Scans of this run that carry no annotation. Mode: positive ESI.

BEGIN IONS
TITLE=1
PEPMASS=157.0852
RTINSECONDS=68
97.953 357
104.954 271
106.966 464
113.964 214
115.966 421
116.930 799
120.946 371
124.974 471
132.997 285
133.978 999
134.942 357
142.984 899
143.977 385
152.956 342
END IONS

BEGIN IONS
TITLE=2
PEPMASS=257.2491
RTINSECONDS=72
137.977 291
150.142 345
155.086 297
158.930 309
176.984 351
190.966 357
199.020 315
199.922 315
199.958 327
200.929 999
216.947 654
218.887 321
235.151 315
252.949 630
END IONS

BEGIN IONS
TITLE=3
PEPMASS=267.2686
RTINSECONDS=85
164.921 509
168.925 519
173.930 578
177.010 450
185.977 470
199.941 529
201.926 500
212.922 842
213.916 500
216.937 999
217.929 450
234.947 764
248.950 754
256.874 529
END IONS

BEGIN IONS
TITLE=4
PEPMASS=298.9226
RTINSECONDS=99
123.116 453
143.115 416
194.920 389
198.939 453
215.090 398
219.954 416
229.109 407
230.937 703
234.915 518
257.247 999
261.913 416
269.904 453
275.052 407
284.064 435
END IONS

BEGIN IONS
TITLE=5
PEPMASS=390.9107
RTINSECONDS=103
131.105 548
149.027 945
275.098 548
287.936 505
295.101 419
299.012 473
318.909 451
325.945 430
341.381 451
354.890 494
357.874 440
372.894 999
383.188 494
388.235 430
END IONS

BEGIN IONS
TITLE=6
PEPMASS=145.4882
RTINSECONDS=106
97.957 479
106.962 999
106.985 116
107.967 380
115.054 281
115.971 371
116.931 355
124.973 495
125.015 140
125.960 239
127.056 429
129.041 363
133.979 413
142.987 512
END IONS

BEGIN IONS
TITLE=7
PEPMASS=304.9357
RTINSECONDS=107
139.084 390
149.013 390
166.014 381
193.087 440
203.025 364
226.003 423
229.928 466
242.089 483
257.934 406
261.916 381
263.900 999
265.317 415
292.946 491
303.206 423
END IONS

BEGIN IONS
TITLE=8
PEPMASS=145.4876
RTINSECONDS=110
96.999 242
104.013 246
106.963 201
111.958 155
112.112 169
115.056 228
115.964 233
116.933 237
117.068 173
118.063 178
124.974 205
133.979 999
138.951 169
143.077 224
END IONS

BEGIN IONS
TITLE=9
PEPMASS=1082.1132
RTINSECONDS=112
104.903 414
113.034 303
144.082 999
161.105 939
162.106 252
646.387 182
846.060 424
856.074 121
END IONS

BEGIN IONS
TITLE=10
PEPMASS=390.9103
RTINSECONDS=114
149.022 999
201.125 603
247.725 520
259.101 489
282.100 666
289.903 479
297.892 531
328.853 458
333.885 448
337.935 500
368.872 448
370.865 510
372.893 520
389.243 510
END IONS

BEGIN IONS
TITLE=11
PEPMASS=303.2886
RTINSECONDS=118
167.004 428
177.971 418
183.084 438
185.931 449
219.924 581
226.928 418
227.888 530
231.929 734
237.897 530
239.095 591
245.901 999
250.947 459
262.898 459
283.899 500
END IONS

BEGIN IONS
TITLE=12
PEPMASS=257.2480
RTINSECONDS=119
96.926 533
116.939 500
149.100 566
152.090 533
180.918 488
198.929 999
199.927 488
200.916 588
216.924 500
217.920 555
232.926 566
235.944 488
236.942 777
254.872 500
END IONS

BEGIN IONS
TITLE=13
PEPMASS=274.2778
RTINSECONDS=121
130.930 440
138.972 423
152.960 449
158.921 677
165.914 457
170.965 618
197.010 415
212.922 550
215.934 491
218.937 398
234.952 999
242.931 466
246.909 415
252.965 423
END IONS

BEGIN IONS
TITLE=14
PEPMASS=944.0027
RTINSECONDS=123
465.996 609
531.886 268
704.031 292
733.669 999
813.161 804
936.939 317
END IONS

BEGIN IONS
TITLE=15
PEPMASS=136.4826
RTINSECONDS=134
76.880 250
88.958 315
106.967 342
106.995 361
107.962 375
115.969 361
116.928 184
118.991 59
119.072 92
119.930 230
120.919 197
121.035 315
134.942 999
134.966 335
END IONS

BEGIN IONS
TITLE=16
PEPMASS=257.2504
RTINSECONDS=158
129.100 447
135.971 515
158.929 356
167.916 318
194.914 371
198.003 325
198.953 416
212.920 340
214.938 431
218.941 674
230.927 363
234.945 999
236.945 651
252.952 613
END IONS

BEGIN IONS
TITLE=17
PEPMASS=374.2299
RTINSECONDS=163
126.951 547
130.107 519
148.080 575
199.102 462
240.100 500
250.929 452
283.050 452
292.898 519
301.895 434
312.046 481
312.875 434
320.393 434
344.379 500
354.886 999
END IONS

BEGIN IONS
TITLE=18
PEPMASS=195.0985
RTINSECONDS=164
97.987 320
111.014 245
120.954 308
134.941 999
135.966 245
136.932 257
138.957 314
140.015 251
153.098 251
155.842 251
155.909 245
158.971 234
170.960 285
174.979 988
END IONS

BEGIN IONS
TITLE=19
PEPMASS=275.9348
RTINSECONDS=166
129.101 267
130.089 195
154.967 210
158.105 229
158.948 203
170.928 180
176.122 188
198.956 192
216.129 203
216.941 315
234.951 999
240.932 229
244.110 195
274.269 556
END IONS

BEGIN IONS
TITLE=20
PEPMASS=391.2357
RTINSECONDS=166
148.066 536
207.157 598
219.146 608
222.987 494
231.018 463
240.167 679
313.132 536
320.185 669
320.876 525
328.121 505
341.421 525
349.052 484
374.898 505
385.153 999
END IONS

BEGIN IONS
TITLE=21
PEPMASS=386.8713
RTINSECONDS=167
115.095 704
169.103 670
175.115 818
183.154 726
221.150 579
253.168 659
264.015 579
280.148 590
287.122 840
289.156 999
301.160 613
370.826 670
377.668 590
381.663 590
END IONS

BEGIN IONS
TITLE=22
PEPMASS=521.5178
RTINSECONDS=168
156.075 604
168.008 505
185.163 615
189.093 560
215.136 593
234.109 538
258.150 593
296.092 505
396.896 571
399.842 538
413.131 571
437.751 626
437.972 516
480.490 999
END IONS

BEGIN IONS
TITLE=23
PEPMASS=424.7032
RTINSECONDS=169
120.080 999
156.117 406
186.167 381
191.116 381
196.107 325
204.131 368
311.104 350
324.169 350
348.915 381
355.657 356
356.775 350
376.679 343
378.209 368
386.723 331
END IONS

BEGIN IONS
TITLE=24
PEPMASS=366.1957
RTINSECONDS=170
113.032 351
120.068 344
129.105 999
150.027 324
156.073 324
181.095 317
190.159 324
200.116 358
253.028 344
315.844 310
328.207 391
350.142 371
350.198 378
353.859 391
END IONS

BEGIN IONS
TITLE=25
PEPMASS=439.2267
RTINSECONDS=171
130.055 477
143.120 451
159.113 451
217.096 460
313.202 477
321.062 566
336.825 548
341.870 513
354.171 999
388.827 513
389.691 645
392.223 486
415.212 495
437.190 637
END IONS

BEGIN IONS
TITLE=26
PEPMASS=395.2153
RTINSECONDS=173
169.124 446
181.095 421
195.982 446
262.093 520
274.706 462
278.331 438
309.671 429
313.139 999
323.111 429
340.070 471
349.053 479
356.908 471
365.102 611
377.147 859
END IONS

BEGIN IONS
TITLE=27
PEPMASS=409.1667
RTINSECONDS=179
129.097 669
135.053 731
148.059 546
156.078 999
187.099 598
200.927 566
238.085 628
258.118 546
263.841 587
273.849 628
286.102 577
336.875 587
360.259 577
373.704 566
END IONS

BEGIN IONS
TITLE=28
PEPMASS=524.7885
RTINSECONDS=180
133.061 218
185.162 188
213.151 191
267.921 184
296.136 195
298.008 222
302.133 999
302.163 207
388.199 287
392.159 199
400.833 191
405.729 253
464.163 188
523.241 195
END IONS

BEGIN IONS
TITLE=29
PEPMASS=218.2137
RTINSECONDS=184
122.929 483
132.901 417
132.961 582
133.905 329
134.945 999
138.946 450
138.965 615
140.915 450
161.984 373
166.938 461
178.003 395
179.986 340
186.931 461
191.943 648
END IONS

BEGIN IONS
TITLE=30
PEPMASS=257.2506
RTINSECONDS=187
130.062 619
142.027 532
143.108 543
152.955 652
158.923 489
167.934 554
174.986 586
193.027 521
196.074 695
216.923 999
217.926 543
231.923 576
234.941 966
236.943 576
END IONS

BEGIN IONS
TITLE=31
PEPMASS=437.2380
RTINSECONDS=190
47.941 331
110.070 279
231.048 296
298.108 308
303.056 372
313.201 459
329.924 285
378.194 290
380.856 349
398.836 296
419.083 290
427.718 354
430.198 366
437.241 999
END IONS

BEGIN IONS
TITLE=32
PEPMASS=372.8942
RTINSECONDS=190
99.049 280
165.054 280
185.097 305
198.968 337
198.991 299
217.028 363
241.077 433
294.974 325
314.128 356
336.878 458
353.907 299
354.890 999
355.884 407
357.023 337
END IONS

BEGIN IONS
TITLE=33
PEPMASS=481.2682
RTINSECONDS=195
120.084 337
130.103 355
132.077 325
156.031 266
181.098 272
226.120 284
257.116 355
316.236 319
324.865 290
332.165 360
425.849 355
438.164 325
443.333 296
481.264 999
END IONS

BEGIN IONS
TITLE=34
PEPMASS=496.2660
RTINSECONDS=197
120.085 666
129.063 504
173.052 521
187.141 999
239.215 401
348.023 495
351.841 487
363.911 470
365.795 444
407.253 529
411.785 538
428.162 401
432.883 452
433.927 538
END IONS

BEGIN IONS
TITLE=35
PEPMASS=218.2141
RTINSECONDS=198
101.950 519
107.047 470
116.935 999
128.069 390
128.980 410
143.948 509
156.924 410
156.976 400
157.972 450
158.969 460
179.056 470
197.893 480
199.997 470
210.872 460
END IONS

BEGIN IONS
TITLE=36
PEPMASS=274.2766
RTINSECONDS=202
68.013 267
134.941 510
150.913 257
186.993 338
198.929 429
199.947 272
216.941 444
217.946 252
234.954 999
235.955 237
239.095 242
256.261 278
256.886 247
260.925 242
END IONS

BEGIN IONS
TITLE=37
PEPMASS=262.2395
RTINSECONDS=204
63.954 425
113.106 347
129.065 312
150.918 411
182.929 425
189.074 369
196.070 333
198.927 446
199.933 369
200.208 468
233.008 531
234.953 659
236.944 999
252.964 376
END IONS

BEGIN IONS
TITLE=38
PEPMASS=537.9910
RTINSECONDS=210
166.126 442
187.151 500
227.180 461
312.280 509
332.962 500
334.070 528
359.957 519
369.655 653
429.761 643
433.865 624
498.473 490
498.513 471
507.499 999
537.989 855
END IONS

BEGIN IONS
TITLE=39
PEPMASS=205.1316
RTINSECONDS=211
97.997 320
133.983 641
138.965 999
144.082 434
155.036 386
156.973 349
158.104 613
174.983 584
177.039 358
184.970 575
185.072 386
194.941 405
194.997 434
202.962 462
END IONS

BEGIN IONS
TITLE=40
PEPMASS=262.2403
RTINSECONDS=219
102.091 524
115.058 445
142.991 465
151.008 514
155.043 435
156.172 455
168.026 455
186.971 603
196.210 594
200.204 999
216.943 445
225.904 504
230.927 781
236.942 465
END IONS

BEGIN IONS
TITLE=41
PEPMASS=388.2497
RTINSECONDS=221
142.122 309
145.111 258
149.023 268
159.071 273
159.114 278
192.166 252
245.052 252
266.162 263
282.905 258
293.860 304
307.878 314
320.854 263
338.846 304
388.245 999
END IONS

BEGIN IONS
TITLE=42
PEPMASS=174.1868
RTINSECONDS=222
65.066 443
97.965 405
106.993 839
115.969 500
116.983 500
120.959 415
122.953 565
133.976 481
134.977 452
136.948 396
137.069 471
138.951 999
156.966 641
158.965 603
END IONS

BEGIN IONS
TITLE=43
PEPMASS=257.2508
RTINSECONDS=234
140.915 588
143.114 455
143.991 422
165.903 477
166.162 511
177.913 633
182.986 522
198.921 422
200.927 577
201.028 733
216.938 999
232.965 411
234.946 955
252.952 433
END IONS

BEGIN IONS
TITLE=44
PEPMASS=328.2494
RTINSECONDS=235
139.091 495
140.964 422
147.108 339
149.056 449
184.942 339
196.960 367
196.993 403
209.050 348
219.063 559
258.127 358
270.907 513
287.911 403
290.910 495
328.245 999
END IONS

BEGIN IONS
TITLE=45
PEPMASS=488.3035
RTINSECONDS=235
116.065 403
133.080 394
197.119 442
314.861 547
321.217 509
323.092 519
324.122 442
325.987 423
410.833 442
423.716 461
428.859 980
446.865 500
466.797 403
488.300 999
END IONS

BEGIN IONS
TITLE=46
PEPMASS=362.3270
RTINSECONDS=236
133.987 453
146.118 546
175.122 536
222.886 536
259.090 474
261.249 515
267.897 577
279.845 422
288.884 453
293.892 453
300.289 577
301.293 999
302.900 536
338.910 412
END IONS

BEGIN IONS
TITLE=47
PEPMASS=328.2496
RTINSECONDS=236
105.070 726
136.060 379
139.128 575
141.026 484
173.149 484
206.896 590
228.912 666
232.950 772
241.092 500
256.902 999
282.159 636
297.194 636
298.891 818
326.712 847
END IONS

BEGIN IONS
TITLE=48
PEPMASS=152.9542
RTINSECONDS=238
116.930 408
118.157 259
122.074 255
134.942 999
152.951 303
END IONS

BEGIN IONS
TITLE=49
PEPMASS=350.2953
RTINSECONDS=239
132.104 326
146.121 277
183.186 205
236.911 219
241.268 259
244.225 999
245.233 219
246.234 192
249.104 201
282.142 201
288.248 526
289.259 214
290.899 214
310.886 196
END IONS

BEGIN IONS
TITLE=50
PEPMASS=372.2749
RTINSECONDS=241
105.068 694
165.141 999
204.956 914
228.997 728
249.179 694
257.942 846
276.895 931
285.177 796
286.179 762
295.189 796
319.854 745
320.884 830
333.325 694
354.885 813
END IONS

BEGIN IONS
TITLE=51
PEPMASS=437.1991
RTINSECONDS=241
128.060 819
169.082 819
191.191 884
207.948 999
223.183 835
240.929 753
277.061 786
284.073 786
314.212 819
351.356 884
352.905 917
378.869 982
387.717 819
421.296 967
END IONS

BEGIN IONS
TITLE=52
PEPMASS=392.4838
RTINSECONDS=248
146.114 693
149.038 839
153.034 746
190.851 679
196.978 733
197.136 746
199.966 826
202.158 639
223.942 639
275.164 693
278.880 999
354.877 666
374.938 653
377.902 733
END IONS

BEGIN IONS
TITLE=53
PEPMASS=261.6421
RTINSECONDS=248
109.985 416
133.979 400
137.032 466
152.955 458
182.976 549
200.929 450
214.219 466
224.922 500
236.940 641
238.908 416
238.948 466
244.932 999
250.985 458
253.956 408
END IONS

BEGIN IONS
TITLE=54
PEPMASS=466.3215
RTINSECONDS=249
145.102 339
158.082 599
199.148 466
209.131 515
212.151 345
213.165 999
227.145 623
227.186 363
316.849 363
337.253 551
352.229 333
354.225 345
412.283 381
413.286 466
END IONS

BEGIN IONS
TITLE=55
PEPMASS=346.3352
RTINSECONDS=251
146.119 344
182.938 408
205.224 352
211.017 392
217.952 488
224.979 392
232.957 368
242.875 336
281.926 368
284.296 735
302.894 344
320.880 448
325.159 376
346.338 999
END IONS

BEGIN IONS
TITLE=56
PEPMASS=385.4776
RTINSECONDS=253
169.046 425
224.013 441
225.827 354
230.015 519
231.015 999
233.890 449
247.077 401
276.882 362
290.971 385
323.948 370
325.862 385
338.249 354
361.869 377
374.882 354
END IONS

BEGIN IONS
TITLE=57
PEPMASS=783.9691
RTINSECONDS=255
143.115 259
226.952 254
437.223 259
447.135 243
461.006 232
531.848 232
542.779 216
554.280 216
619.041 227
698.116 216
774.640 275
780.953 254
781.956 632
783.959 999
END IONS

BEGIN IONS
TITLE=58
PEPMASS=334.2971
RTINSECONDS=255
155.108 320
201.099 340
227.882 346
232.899 326
243.256 400
262.918 420
276.915 420
278.903 373
279.084 320
293.173 320
294.922 999
295.155 420
295.924 320
316.088 320
END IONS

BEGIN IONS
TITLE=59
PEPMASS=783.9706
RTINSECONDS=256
96.917 313
102.089 365
263.073 452
323.200 313
332.110 460
391.235 417
393.007 374
582.785 365
588.204 330
606.717 400
748.199 348
764.708 417
781.964 842
783.960 999
END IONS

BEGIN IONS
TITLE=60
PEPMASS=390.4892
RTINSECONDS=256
145.850 129
196.126 136
230.017 999
231.016 850
232.012 312
245.143 147
278.878 158
296.003 125
321.945 281
323.938 241
325.941 203
335.963 120
354.873 165
364.921 127
END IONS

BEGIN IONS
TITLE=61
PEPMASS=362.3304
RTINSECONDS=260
98.980 256
101.098 226
132.102 399
202.104 251
238.923 290
256.262 448
260.928 241
272.912 241
290.889 226
300.290 999
301.288 325
309.188 251
323.880 236
362.325 438
END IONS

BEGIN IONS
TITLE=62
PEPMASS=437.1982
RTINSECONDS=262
138.094 800
192.136 909
199.126 763
240.919 999
242.103 672
259.068 763
281.028 891
303.908 963
306.337 909
316.671 690
320.915 800
393.338 690
405.862 781
432.858 745
END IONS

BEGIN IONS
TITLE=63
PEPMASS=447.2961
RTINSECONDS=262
113.032 114
192.235 136
254.863 114
309.705 114
319.232 139
335.242 112
337.876 133
341.254 142
355.900 120
367.368 112
369.206 128
396.880 139
439.884 133
447.294 999
END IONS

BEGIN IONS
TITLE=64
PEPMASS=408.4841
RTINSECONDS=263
238.014 999
239.015 802
240.012 541
241.940 206
278.905 231
296.255 369
324.872 260
337.935 222
341.225 222
352.860 378
360.878 206
370.882 201
373.962 210
406.356 470
END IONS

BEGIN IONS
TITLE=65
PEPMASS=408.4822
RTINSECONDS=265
151.077 344
238.013 986
239.013 999
240.018 337
264.918 325
267.173 331
279.882 337
297.257 458
344.157 395
349.673 414
374.921 363
379.285 363
406.358 356
408.479 350
END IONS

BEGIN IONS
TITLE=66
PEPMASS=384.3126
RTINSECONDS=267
109.065 919
118.920 999
131.082 819
192.028 860
206.928 819
207.034 979
236.908 819
238.874 819
248.997 939
255.874 839
284.896 799
332.893 999
338.304 979
348.929 979
END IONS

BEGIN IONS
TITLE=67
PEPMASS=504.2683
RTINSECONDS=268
133.059 999
135.054 948
184.076 880
201.085 813
233.085 779
271.924 864
328.395 779
360.165 813
382.227 948
414.806 813
418.310 829
428.856 762
432.842 864
443.161 829
END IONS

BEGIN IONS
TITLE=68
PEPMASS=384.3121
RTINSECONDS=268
109.102 196
193.091 206
210.220 258
232.924 211
264.264 201
268.266 185
272.108 206
294.906 190
295.179 227
313.204 422
327.260 196
328.362 273
340.345 314
384.311 999
END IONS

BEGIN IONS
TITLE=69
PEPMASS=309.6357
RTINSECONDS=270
165.047 597
170.963 623
189.082 584
202.951 675
213.004 597
221.922 714
241.071 726
253.132 779
265.913 843
269.078 610
269.917 649
270.917 661
286.941 661
294.920 999
END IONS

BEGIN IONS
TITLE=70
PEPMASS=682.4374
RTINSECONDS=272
137.060 129
163.057 148
163.143 132
199.169 108
221.052 118
437.190 999
438.196 326
495.303 121
538.802 145
542.520 127
565.330 145
570.240 113
644.754 116
679.180 113
END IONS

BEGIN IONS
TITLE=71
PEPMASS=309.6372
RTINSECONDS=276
144.078 545
169.083 597
196.921 714
224.895 869
228.236 571
230.928 545
242.909 700
261.910 675
261.948 597
266.280 700
276.033 739
279.902 623
289.907 804
294.921 999
END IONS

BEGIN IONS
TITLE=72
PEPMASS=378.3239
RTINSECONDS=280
132.100 349
176.127 340
184.214 305
206.148 243
248.257 234
263.098 239
272.256 999
273.264 292
316.233 411
316.283 707
317.284 362
329.888 310
359.882 265
378.319 690
END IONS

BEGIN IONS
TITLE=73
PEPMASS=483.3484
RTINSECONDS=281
136.124 271
158.079 289
227.141 461
243.166 271
266.163 249
293.221 244
299.239 353
319.235 393
337.251 538
375.657 267
412.285 999
413.282 339
414.287 298
422.809 262
END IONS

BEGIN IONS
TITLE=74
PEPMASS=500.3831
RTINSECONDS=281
138.056 597
159.966 666
184.068 597
195.128 652
257.122 819
282.999 791
318.845 736
353.122 597
362.823 749
386.849 624
398.876 624
423.856 624
433.240 611
466.841 999
END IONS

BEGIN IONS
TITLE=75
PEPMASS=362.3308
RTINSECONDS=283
132.099 392
140.076 106
141.099 106
146.118 231
212.236 288
255.867 198
256.261 511
257.272 123
274.274 121
285.107 149
300.289 999
301.295 306
338.930 112
362.325 345
END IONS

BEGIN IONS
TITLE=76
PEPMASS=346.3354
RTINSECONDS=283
102.091 206
113.074 223
146.121 155
168.086 155
171.082 162
174.902 155
184.078 189
222.139 219
284.296 999
284.332 283
285.295 456
287.311 179
327.879 165
328.317 273
END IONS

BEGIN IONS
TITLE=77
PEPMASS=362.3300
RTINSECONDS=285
59.919 116
102.095 100
114.092 100
132.100 124
146.119 193
160.096 126
201.017 102
256.263 539
285.127 102
290.120 128
300.288 999
301.291 253
321.896 114
362.329 227
END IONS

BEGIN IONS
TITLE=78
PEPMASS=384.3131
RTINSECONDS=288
89.977 154
121.105 274
149.059 143
150.093 131
213.239 126
225.122 134
272.879 123
281.876 148
286.978 126
303.853 120
331.204 120
340.121 126
364.913 128
384.308 999
END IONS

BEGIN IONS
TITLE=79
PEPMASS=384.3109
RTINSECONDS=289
145.013 144
173.935 168
178.049 147
179.069 174
190.076 144
191.046 144
219.090 231
269.920 150
284.855 168
312.889 201
313.149 153
355.267 168
371.397 150
384.309 999
END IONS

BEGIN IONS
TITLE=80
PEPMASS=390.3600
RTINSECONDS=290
171.012 255
206.931 266
229.054 261
253.091 272
284.290 749
298.084 272
304.207 344
328.320 999
328.650 322
331.320 250
343.047 272
354.885 255
372.141 261
390.363 744
END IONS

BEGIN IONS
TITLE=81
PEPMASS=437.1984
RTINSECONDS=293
108.082 434
117.075 490
132.075 490
142.058 443
237.162 490
260.941 396
303.121 999
305.127 405
318.866 396
328.310 405
355.184 452
361.801 500
386.352 480
435.283 424
END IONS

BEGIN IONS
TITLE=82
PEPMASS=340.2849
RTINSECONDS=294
109.104 270
116.072 254
131.082 265
157.096 270
170.799 254
210.113 270
219.088 286
224.910 265
253.151 254
284.922 319
291.979 319
306.877 259
309.905 308
340.282 999
END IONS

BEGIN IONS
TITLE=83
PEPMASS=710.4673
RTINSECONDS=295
95.880 85
120.076 64
221.176 69
283.116 70
292.941 78
296.242 63
437.193 999
437.276 67
438.196 299
439.194 91
491.239 64
612.427 63
681.618 88
708.406 154
END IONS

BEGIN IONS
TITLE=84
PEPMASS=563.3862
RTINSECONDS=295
104.104 389
150.100 462
167.107 490
177.171 490
180.151 490
184.074 999
340.284 453
398.102 389
407.719 407
419.673 389
430.804 398
453.309 398
488.808 389
561.364 472
END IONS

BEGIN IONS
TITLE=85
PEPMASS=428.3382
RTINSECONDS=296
102.052 793
125.001 745
129.053 935
135.111 714
137.060 824
155.078 745
191.186 999
233.148 745
254.999 714
293.112 856
306.905 777
316.877 935
349.353 951
358.373 888
END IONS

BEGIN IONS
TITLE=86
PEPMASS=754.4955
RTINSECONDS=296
205.991 225
226.084 244
306.083 219
340.282 999
341.108 219
341.278 463
437.199 573
437.268 268
438.180 268
479.234 219
642.760 231
672.344 238
710.689 286
752.589 366
END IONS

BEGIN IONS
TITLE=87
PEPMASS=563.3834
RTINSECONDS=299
51.042 45
104.109 58
131.896 65
184.071 114
253.148 56
300.882 54
318.884 50
362.190 54
371.159 46
452.788 46
480.210 47
494.560 46
517.285 53
563.375 999
END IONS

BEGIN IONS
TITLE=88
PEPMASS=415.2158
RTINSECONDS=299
119.085 999
120.089 403
129.054 285
135.084 602
202.107 379
242.196 304
270.882 323
273.217 285
282.855 298
300.882 310
322.878 285
342.848 292
349.383 298
411.176 397
END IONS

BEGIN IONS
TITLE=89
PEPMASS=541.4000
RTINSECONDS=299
150.970 458
316.799 660
339.890 532
376.466 458
388.356 422
389.839 440
393.330 477
397.963 513
410.842 458
419.160 495
430.775 467
451.494 999
460.502 422
538.741 477
END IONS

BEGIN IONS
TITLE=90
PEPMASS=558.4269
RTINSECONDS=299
131.981 398
139.011 514
175.138 999
184.070 504
230.927 543
250.938 407
313.205 398
338.106 359
341.119 407
367.875 572
480.337 388
498.855 369
525.290 359
536.297 359
END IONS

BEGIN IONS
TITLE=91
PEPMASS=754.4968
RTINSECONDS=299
130.050 214
182.919 214
308.090 268
340.278 999
341.279 190
342.057 171
437.194 195
438.188 219
578.725 253
581.719 195
640.770 224
689.383 195
712.069 205
721.307 229
END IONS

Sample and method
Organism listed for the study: Bryozoan and Tunicates
MS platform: maXis
Study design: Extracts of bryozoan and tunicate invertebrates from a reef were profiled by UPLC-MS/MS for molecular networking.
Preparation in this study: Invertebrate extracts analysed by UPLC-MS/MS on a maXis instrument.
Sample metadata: method: UPLC-MS/MS, maXis; material: invertebrate extract (bryozoan or tunicate)
Project: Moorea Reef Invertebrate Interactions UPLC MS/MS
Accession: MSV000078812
